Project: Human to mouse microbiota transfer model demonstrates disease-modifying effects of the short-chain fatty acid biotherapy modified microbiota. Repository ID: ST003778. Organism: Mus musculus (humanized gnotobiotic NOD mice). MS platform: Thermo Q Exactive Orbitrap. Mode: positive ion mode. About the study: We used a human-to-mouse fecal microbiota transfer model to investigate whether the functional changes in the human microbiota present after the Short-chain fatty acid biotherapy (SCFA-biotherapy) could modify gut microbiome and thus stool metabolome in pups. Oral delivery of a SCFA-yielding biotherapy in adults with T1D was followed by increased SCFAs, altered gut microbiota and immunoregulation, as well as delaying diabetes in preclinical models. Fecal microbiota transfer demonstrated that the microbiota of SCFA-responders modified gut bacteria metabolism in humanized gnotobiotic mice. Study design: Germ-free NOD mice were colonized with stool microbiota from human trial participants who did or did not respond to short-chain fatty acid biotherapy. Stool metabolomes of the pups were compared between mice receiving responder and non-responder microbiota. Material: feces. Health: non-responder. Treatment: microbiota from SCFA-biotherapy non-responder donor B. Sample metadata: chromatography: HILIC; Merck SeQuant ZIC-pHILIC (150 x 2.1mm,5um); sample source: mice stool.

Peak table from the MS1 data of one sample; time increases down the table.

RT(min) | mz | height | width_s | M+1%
4.69 | 430.225 | 1.3e6 | 5 | -
4.69 | 561.329 | 1.2e6 | 22 | -
4.70 | 434.257 | 3.0e6 | 7 | -
4.70 | 423.275 | 2.9e6 | 12 | -
4.70 | 603.303 | 2.9e6 | 28 | 39
4.70 | 412.243 | 2.6e6 | 35 | -
4.70 | 484.304 | 2.5e6 | 6 | -
4.70 | 404.211 | 2.2e6 | 8 | -
4.70 | 406.222 | 2.2e6 | 5 | -
4.70 | 373.199 | 1.9e6 | 37 | -
4.70 | 496.304 | 1.8e6 | 5 | -
4.70 | 239.165 | 1.7e6 | 11 | -
4.70 | 325.201 | 1.5e6 | 34 | -
4.70 | 410.225 | 1.4e6 | 16 | -
4.70 | 255.160 | 1.3e6 | 62 | -
4.70 | 609.328 | 1.2e6 | 8 | -
4.70 | 524.260 | 1.2e6 | 20 | -
4.70 | 333.157 | 1.2e6 | 5 | -
4.72 | 549.293 | 5.9e6 | 5 | 35
4.72 | 363.258 | 1.7e6 | 20 | -
4.72 | 402.197 | 1.3e6 | 6 | -
4.72 | 672.381 | 1.2e6 | 15 | -
4.79 | 455.353 | 2.8e6 | 7 | -
4.81 | 222.113 | 2.5e6 | 13 | -
4.81 | 417.203 | 1.9e6 | 33 | -
4.81 | 350.173 | 1.5e6 | 25 | -
4.82 | 341.171 | 3.5e6 | 8 | -
4.82 | 424.307 | 2.4e6 | 31 | -
4.82 | 316.224 | 2.2e6 | 7 | -
4.82 | 324.217 | 2.0e6 | 27 | -
4.82 | 194.118 | 1.5e6 | 17 | -
4.82 | 241.144 | 1.2e6 | 13 | -
4.82 | 318.183 | 1.2e6 | 7 | -
4.82 | 256.098 | 1.2e6 | 9 | -
4.84 | 265.155 | 3.5e6 | 11 | -
4.84 | 292.213 | 2.5e6 | 7 | -
4.84 | 362.173 | 2.2e6 | 7 | -
4.84 | 345.228 | 2.1e6 | 8 | -
4.84 | 439.256 | 2.0e6 | 5 | -
4.84 | 373.276 | 1.9e6 | 6 | -
